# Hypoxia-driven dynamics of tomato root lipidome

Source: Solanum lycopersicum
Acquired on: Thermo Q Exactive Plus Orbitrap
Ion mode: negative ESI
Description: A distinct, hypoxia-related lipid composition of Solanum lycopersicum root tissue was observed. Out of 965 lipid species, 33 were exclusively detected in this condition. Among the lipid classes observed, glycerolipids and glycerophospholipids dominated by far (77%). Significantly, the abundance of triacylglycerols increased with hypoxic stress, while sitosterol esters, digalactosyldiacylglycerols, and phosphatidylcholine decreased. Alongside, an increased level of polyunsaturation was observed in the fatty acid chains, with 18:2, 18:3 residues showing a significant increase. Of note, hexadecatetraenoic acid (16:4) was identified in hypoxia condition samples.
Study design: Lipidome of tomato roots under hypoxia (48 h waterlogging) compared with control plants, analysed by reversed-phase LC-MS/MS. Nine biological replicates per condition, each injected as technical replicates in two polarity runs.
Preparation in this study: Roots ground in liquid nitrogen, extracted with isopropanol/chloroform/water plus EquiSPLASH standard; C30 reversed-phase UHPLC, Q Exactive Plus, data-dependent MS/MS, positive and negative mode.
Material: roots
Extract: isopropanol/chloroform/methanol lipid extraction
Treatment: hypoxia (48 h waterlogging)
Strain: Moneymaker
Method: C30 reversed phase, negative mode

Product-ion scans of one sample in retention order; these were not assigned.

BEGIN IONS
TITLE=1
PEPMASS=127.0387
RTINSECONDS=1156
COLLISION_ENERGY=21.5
83.0487 100
127.0386 70
93.1116 31
END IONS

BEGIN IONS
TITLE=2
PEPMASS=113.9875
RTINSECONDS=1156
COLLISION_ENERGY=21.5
68.9942 100
69.9976 86
113.9875 17
97.9299 10
59.0486 2
104.1173 2
51.0312 2
57.0330 1
END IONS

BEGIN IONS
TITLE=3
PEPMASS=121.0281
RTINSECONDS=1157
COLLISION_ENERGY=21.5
121.0282 100
70.0147 21
94.0283 8
70.0107 5
END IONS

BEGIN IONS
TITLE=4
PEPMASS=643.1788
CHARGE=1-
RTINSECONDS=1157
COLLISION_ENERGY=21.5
158.9744 100
115.9193 52
100.9321 17
271.7596 4
224.0803 4
136.0276 3
325.7115 3
165.1314 3
END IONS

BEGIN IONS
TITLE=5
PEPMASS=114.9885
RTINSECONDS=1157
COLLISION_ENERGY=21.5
99.9243 100
68.9942 42
97.9299 16
114.9884 5
71.0123 2
END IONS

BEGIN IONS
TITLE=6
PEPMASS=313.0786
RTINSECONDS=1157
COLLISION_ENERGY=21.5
75.0072 100
91.0206 73
255.2331 17
163.8391 11
285.2165 5
172.0769 5
297.0458 5
199.2328 4
179.1782 4
57.9307 4
END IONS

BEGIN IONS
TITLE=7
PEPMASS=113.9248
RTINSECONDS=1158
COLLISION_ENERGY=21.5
113.9248 100
68.9942 98
69.9976 88
97.9301 11
57.0329 4
59.0487 4
END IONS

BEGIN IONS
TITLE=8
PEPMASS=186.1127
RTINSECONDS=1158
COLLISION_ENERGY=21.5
186.1126 100
125.0958 65
158.8923 17
142.8968 14
139.8884 5
141.9037 4
127.8883 3
169.0851 2
120.8858 2
60.0778 2
143.0697 2
80.9256 2
62.0066 2
END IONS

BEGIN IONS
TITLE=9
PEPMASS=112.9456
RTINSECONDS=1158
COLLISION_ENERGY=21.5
68.9942 100
59.0487 1
END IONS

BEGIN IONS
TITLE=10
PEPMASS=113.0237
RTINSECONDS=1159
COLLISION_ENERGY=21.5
68.9942 100
59.0487 1
END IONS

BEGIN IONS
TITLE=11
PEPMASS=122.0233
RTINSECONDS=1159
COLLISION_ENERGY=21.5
122.0235 100
94.0283 33
102.8967 4
63.0062 4
END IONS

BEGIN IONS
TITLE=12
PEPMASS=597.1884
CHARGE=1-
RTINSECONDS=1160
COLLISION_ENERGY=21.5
158.9744 100
115.9194 46
100.9321 20
112.9843 16
71.0569 9
71.0528 5
68.0798 3
241.1905 3
61.9996 2
131.0065 2
154.8473 2
END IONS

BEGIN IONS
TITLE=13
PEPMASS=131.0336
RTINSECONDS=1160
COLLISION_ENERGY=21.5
113.9249 100
87.0437 77
99.9242 35
131.0336 32
85.0643 25
113.0222 9
59.0484 8
END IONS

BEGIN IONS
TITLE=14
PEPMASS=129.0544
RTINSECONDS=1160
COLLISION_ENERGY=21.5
85.0281 100
99.9241 51
101.0232 47
129.0544 40
84.9837 39
57.0332 25
60.0213 20
77.8800 19
51.9380 19
END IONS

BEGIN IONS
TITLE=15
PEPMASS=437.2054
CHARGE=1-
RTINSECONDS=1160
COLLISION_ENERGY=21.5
112.9842 100
68.9941 11
232.1183 3
405.7717 2
215.0144 2
END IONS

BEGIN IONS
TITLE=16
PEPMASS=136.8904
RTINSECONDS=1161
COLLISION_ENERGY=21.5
136.8904 100
93.0331 32
70.9544 15
70.9586 7
93.0278 5
121.0085 4
102.8540 3
58.0396 3
69.9767 3
END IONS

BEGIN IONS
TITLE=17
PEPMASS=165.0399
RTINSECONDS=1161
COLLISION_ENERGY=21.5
121.0282 100
149.0080 57
165.0397 49
121.0642 26
116.9267 23
63.0424 14
END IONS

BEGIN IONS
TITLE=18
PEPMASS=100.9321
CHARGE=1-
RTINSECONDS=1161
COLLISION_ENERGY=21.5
100.9321 100
100.9246 40
99.9243 37
101.0231 1
END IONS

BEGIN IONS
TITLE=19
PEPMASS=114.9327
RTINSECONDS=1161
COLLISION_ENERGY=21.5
114.9327 100
99.9243 63
68.9942 27
97.9298 11
71.0487 3
71.0124 2
53.9119 2
END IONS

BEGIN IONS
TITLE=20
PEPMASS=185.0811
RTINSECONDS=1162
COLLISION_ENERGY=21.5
156.8937 100
140.8986 73
141.0909 69
185.0810 50
125.0959 21
123.0798 10
97.0645 7
138.8895 7
141.9045 6
59.0121 5
127.8871 5
139.8882 5
END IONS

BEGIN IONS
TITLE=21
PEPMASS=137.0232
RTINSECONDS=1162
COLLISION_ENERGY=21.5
137.0230 100
93.0331 89
70.0808 83
108.0201 20
93.0443 14
END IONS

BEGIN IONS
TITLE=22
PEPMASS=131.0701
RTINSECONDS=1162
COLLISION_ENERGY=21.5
113.9248 100
87.0437 52
131.0701 48
99.9243 36
85.0642 27
113.0235 8
98.9373 6
82.9794 6
END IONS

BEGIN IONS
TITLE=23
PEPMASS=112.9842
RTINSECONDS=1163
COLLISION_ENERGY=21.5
68.9942 100
112.9841 8
59.0487 1
END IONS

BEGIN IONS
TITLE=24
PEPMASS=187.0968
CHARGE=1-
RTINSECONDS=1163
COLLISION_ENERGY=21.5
187.0968 100
125.0958 44
159.8928 20
158.8918 16
143.8979 12
142.8970 10
126.0994 3
143.1068 2
143.0705 2
169.0862 2
116.9274 2
59.0125 2
115.9192 1
129.0547 1
END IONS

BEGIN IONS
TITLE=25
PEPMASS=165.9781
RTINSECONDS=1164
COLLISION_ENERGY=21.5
165.9780 100
122.0599 3
116.9268 2
END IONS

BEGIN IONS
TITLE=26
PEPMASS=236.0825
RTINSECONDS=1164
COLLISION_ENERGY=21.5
178.0397 100
176.0239 82
204.9394 44
203.9406 39
103.9186 31
174.0090 29
91.9300 21
236.0851 18
145.9293 17
87.9236 15
160.8861 13
135.9923 12
188.8679 11
190.9277 10
END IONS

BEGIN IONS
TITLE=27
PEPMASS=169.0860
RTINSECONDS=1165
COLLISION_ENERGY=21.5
125.0959 100
169.0861 40
71.0486 9
97.0644 8
123.0800 6
125.0593 6
83.0487 5
136.1428 3
END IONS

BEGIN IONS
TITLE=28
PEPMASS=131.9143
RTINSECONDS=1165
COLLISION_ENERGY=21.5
115.9193 100
99.9243 10
100.9317 6
119.0263 1
116.9271 1
END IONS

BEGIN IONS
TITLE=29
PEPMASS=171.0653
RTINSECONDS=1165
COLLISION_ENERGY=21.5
127.0752 100
171.0658 41
109.0644 17
111.0800 13
59.0121 12
127.1119 10
86.1010 7
127.0302 6
END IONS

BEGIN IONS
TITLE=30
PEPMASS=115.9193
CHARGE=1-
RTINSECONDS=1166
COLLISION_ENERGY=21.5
115.9193 100
99.9243 12
100.9244 1
END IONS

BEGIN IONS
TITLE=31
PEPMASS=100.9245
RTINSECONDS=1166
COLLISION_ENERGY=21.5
100.9245 100
69.0612 19
69.0570 11
83.9293 1
END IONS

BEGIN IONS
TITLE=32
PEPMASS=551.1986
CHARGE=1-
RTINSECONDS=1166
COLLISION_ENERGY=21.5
112.9842 100
68.9942 10
209.2010 1
218.2091 1
END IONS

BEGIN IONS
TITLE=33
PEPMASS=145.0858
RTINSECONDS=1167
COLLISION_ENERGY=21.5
115.9193 100
100.9322 49
116.9195 12
101.9325 6
83.0487 5
99.9240 5
101.0595 5
145.0858 5
116.9273 4
99.0800 3
101.9386 1
END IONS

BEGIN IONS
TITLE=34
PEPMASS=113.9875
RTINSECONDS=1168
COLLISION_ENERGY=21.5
68.9942 100
69.9976 88
113.9875 20
97.9298 14
59.0486 4
END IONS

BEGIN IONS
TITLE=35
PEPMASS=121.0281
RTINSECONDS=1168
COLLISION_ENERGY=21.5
121.0281 100
94.0283 5
61.8850 2
69.9686 2
71.0414 2
END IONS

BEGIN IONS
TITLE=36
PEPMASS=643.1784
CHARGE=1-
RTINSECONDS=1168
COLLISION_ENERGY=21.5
158.9745 100
115.9193 46
100.9320 26
221.9004 5
331.8286 5
101.0492 5
188.0942 5
159.9446 5
END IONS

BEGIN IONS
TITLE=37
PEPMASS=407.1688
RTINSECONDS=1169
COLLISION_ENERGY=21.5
112.9842 100
302.3152 6
54.0699 5
232.1377 5
230.8117 5
END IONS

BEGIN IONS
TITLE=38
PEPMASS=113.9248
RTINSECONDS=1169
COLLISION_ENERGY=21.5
68.9942 100
113.9248 97
69.9976 84
97.9299 11
59.0487 4
70.0283 2
57.0330 2
54.0252 2
END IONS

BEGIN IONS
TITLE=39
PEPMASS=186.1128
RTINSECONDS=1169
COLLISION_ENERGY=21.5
186.1125 100
125.0958 62
158.8917 23
142.8970 19
141.9039 4
139.8880 4
127.8887 3
115.9192 3
169.0859 3
99.9244 2
73.9699 2
142.0934 2
182.0699 2
END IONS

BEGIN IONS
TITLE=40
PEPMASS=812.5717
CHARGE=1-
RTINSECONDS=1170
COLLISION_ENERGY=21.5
158.9743 100
115.9193 41
100.9321 14
279.2333 2
89.0231 1
377.7103 1
159.0020 1
398.3275 1
END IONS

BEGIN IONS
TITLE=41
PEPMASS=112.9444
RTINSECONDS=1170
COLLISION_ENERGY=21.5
68.9942 100
59.0487 1
END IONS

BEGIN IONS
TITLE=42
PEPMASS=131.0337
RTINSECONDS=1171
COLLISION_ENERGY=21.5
87.0437 100
113.9249 97
99.9244 58
131.0341 44
70.9346 35
85.0642 31
70.9306 14
70.9290 10
114.9616 9
END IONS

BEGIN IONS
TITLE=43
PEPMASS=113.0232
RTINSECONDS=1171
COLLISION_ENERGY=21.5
68.9942 100
59.0487 1
END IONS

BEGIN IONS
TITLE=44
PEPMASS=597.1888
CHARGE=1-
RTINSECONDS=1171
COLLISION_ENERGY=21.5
158.9744 100
115.9193 51
100.9320 22
112.9843 14
71.0567 10
99.0647 3
335.2476 3
246.9638 3
70.0263 2
128.9069 2
77.9217 2
END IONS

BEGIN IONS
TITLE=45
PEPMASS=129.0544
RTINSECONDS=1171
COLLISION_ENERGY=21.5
85.0279 100
129.0541 32
101.0227 28
99.9244 21
86.0167 14
74.0027 13
END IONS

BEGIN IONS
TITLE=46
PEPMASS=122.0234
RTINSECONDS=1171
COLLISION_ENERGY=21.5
122.0235 100
69.3393 72
94.0282 24
97.2649 6
END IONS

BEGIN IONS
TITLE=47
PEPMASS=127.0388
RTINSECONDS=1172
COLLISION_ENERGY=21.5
83.0488 100
127.0386 51
50.0439 29
END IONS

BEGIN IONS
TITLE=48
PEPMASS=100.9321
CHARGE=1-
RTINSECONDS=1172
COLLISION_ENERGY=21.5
100.9321 100
58.9660 1
END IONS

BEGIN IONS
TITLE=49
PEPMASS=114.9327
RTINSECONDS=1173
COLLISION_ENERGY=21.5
114.9327 100
99.9244 66
68.9942 37
97.9298 8
71.0486 4
55.0829 2
END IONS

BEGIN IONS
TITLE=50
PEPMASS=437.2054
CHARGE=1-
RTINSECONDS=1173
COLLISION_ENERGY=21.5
112.9842 100
68.9941 10
278.8865 3
428.8586 3
153.0668 3
125.8452 2
END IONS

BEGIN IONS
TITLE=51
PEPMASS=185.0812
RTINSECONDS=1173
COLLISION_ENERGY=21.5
156.8937 100
140.8986 87
141.0909 79
185.0811 55
125.0957 18
139.8892 11
123.0800 10
138.8898 9
141.0547 6
163.8429 5
END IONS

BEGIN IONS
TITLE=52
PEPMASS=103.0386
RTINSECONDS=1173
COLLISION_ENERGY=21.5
57.0331 100
100.9245 36
103.0385 34
59.0486 23
99.9245 8
END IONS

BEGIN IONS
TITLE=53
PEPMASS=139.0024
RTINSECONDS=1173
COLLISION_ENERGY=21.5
111.0074 100
139.0037 98
96.9583 35
60.9782 21
END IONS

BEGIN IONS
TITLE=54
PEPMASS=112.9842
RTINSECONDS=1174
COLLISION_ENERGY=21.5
68.9942 100
112.9841 9
69.4882 2
69.4839 2
59.0487 1
END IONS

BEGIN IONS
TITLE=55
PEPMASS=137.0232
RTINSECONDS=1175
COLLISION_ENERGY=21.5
137.0230 100
93.0331 87
108.0202 22
85.0602 10
50.9149 9
END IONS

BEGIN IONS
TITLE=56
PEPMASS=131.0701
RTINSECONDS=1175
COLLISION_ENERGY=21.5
113.9248 100
87.0438 79
131.0700 61
99.9245 46
85.0642 33
113.0228 18
END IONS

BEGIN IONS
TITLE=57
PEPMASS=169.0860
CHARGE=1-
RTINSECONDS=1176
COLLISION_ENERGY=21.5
125.0958 100
169.0860 45
70.9408 17
125.0593 9
71.0488 7
123.0799 5
97.0645 5
83.0486 4
137.1591 3
END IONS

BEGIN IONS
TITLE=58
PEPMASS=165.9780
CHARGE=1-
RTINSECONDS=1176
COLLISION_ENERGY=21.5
165.9779 100
166.0495 13
165.8361 6
166.0129 3
END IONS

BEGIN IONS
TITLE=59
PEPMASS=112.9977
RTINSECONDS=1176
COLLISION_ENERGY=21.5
68.9942 100
59.0487 1
END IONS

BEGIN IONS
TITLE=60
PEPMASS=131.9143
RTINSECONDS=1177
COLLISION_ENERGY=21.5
115.9193 100
100.9318 6
99.9242 6
70.8787 4
118.0154 2
115.8767 1
96.0722 1
END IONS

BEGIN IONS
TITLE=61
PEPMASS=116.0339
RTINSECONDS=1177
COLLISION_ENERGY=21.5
99.9243 100
69.9939 17
100.9245 5
73.0280 4
END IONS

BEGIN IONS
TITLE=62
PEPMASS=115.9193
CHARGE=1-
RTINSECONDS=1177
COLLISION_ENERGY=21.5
115.9193 100
99.9243 11
END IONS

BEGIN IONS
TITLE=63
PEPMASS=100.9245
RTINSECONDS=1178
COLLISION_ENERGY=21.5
100.9245 100
69.0599 34
END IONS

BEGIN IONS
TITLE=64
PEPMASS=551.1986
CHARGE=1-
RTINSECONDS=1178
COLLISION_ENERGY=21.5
112.9842 100
68.9942 8
71.0225 6
72.9325 1
115.9095 1
103.9393 1
END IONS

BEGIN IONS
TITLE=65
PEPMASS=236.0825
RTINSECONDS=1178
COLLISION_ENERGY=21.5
178.0399 100
176.0244 72
103.9188 31
174.0087 24
204.9393 24
203.9403 23
91.9298 22
135.9930 14
236.0835 14
190.9280 13
161.8932 10
162.8927 9
145.9283 9
172.8852 8
END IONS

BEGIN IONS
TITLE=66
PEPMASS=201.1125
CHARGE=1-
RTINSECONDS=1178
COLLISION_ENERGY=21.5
201.1125 100
156.8939 74
99.9243 26
158.8920 20
159.8930 18
139.1114 12
183.1018 11
157.0859 10
112.9384 9
59.0124 7
50.9095 5
139.0756 5
100.9241 5
END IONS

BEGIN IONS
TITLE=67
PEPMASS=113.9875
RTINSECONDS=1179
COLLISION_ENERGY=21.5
68.9942 100
69.9975 84
113.9875 17
97.9297 11
59.0486 5
57.0329 3
70.0281 2
71.8888 2
100.9896 2
64.0259 1
END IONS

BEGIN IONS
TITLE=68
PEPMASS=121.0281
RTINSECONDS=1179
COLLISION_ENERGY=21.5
121.0281 100
70.2930 19
94.0283 7
57.8841 2
50.8131 2
75.6883 2
END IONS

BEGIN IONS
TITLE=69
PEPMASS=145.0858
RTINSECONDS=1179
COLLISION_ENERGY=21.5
115.9193 100
100.9321 53
116.9194 12
83.0487 6
101.0592 6
99.9244 6
145.0854 5
116.9272 4
101.9322 3
99.0800 3
END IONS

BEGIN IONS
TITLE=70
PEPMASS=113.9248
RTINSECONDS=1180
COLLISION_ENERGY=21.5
68.9942 100
113.9249 98
69.9976 91
97.9298 10
59.0486 5
57.0329 2
END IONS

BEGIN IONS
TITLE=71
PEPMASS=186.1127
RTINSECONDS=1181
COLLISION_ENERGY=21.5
186.1126 100
125.0958 71
158.8921 23
142.8969 15
139.8879 5
141.9039 4
142.0943 3
127.8875 2
97.9129 2
77.9093 2
END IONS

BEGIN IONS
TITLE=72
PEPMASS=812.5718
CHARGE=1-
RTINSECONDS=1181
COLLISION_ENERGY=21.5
158.9744 100
115.9192 33
100.9321 18
279.2323 4
718.9821 3
177.0564 3
199.2192 3
107.0632 2
174.1465 2
END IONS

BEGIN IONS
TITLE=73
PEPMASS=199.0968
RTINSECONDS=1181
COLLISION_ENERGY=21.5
68.9646 100
199.0962 29
156.8939 19
155.1066 19
166.8897 15
96.9244 7
182.8599 7
137.0962 5
155.0692 4
127.1116 4
110.9416 4
113.0954 3
97.9557 3
END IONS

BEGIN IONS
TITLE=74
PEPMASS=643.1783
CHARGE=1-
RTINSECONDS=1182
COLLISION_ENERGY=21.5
158.9743 100
115.9194 43
100.9322 25
344.6764 8
629.3892 6
52.9548 5
276.1327 5
END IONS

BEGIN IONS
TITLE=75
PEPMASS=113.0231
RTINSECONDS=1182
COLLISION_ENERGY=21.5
68.9942 100
59.0487 1
END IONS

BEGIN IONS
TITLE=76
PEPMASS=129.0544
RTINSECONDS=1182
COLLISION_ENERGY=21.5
85.0280 100
99.9242 44
101.0227 38
129.0545 37
74.0964 18
101.1225 18
97.9303 18
72.9136 17
END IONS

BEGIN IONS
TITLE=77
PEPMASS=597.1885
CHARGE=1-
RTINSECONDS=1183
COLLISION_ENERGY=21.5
158.9744 100
115.9192 41
100.9321 19
112.9843 10
300.0563 4
55.9378 4
153.1531 4
348.7957 4
150.8778 4
END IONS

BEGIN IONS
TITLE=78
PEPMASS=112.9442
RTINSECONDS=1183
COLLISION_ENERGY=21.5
68.9942 100
59.0487 2
END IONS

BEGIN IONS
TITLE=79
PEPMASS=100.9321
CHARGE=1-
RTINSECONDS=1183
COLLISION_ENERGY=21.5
100.9321 100
100.9245 42
99.9243 36
101.0224 1
100.9589 1
100.9664 1
100.9010 1
END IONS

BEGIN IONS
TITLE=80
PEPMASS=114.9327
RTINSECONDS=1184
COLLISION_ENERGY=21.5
114.9327 100
99.9243 66
68.9942 33
97.9297 12
57.0332 2
51.0409 2
73.0059 2
END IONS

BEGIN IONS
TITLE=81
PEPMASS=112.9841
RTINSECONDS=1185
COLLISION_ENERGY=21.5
68.9942 100
112.9841 9
59.0488 1
END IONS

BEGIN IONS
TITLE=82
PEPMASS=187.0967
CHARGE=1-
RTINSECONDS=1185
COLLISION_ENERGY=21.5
187.0967 100
125.0958 44
159.8928 18
158.8920 15
143.8978 11
142.8972 8
169.0867 2
126.0992 2
99.9245 2
59.0123 2
125.0589 1
115.9197 1
143.0698 1
116.9274 1
END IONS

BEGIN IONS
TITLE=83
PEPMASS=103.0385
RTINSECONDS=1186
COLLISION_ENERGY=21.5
57.0331 100
103.0384 46
100.9243 26
59.0486 25
99.0036 7
END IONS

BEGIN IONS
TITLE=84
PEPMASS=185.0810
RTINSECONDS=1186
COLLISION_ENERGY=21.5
156.8937 100
140.8987 60
141.0908 58
185.0810 43
125.0956 24
141.9035 11
139.8881 9
123.0796 9
127.8881 7
97.0643 6
141.0552 5
167.0692 5
END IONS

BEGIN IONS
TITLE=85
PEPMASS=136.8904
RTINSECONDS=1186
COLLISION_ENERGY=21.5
136.8904 100
93.0332 43
89.9135 5
108.0205 5
108.8982 4
69.9342 4
END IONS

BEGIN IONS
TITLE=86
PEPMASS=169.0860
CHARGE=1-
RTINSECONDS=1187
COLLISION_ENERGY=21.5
125.0958 100
169.0859 43
71.0486 8
125.0594 7
97.0643 7
105.8816 4
141.0909 4
123.0802 4
79.9646 3
116.0332 3
END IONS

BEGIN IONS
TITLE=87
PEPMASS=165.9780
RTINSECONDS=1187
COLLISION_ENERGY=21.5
165.9780 100
144.1231 2
116.9268 2
END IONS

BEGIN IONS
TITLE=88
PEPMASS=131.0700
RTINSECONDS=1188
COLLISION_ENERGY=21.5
113.9249 100
87.0437 100
131.0699 57
85.0644 44
99.9241 39
85.0595 10
113.0228 10
59.0299 9
END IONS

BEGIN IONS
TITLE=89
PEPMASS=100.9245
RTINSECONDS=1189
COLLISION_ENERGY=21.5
100.9245 100
69.0616 22
69.0573 13
81.0837 1
97.0672 1
56.9644 1
END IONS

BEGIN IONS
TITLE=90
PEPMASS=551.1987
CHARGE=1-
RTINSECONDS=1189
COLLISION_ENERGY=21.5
112.9841 100
68.9942 11
71.0223 5
71.0266 3
289.3352 1
END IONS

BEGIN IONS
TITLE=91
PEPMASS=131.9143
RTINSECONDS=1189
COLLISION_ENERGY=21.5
115.9193 100
99.9242 8
100.9320 7
100.9260 1
68.8908 1
72.9592 1
END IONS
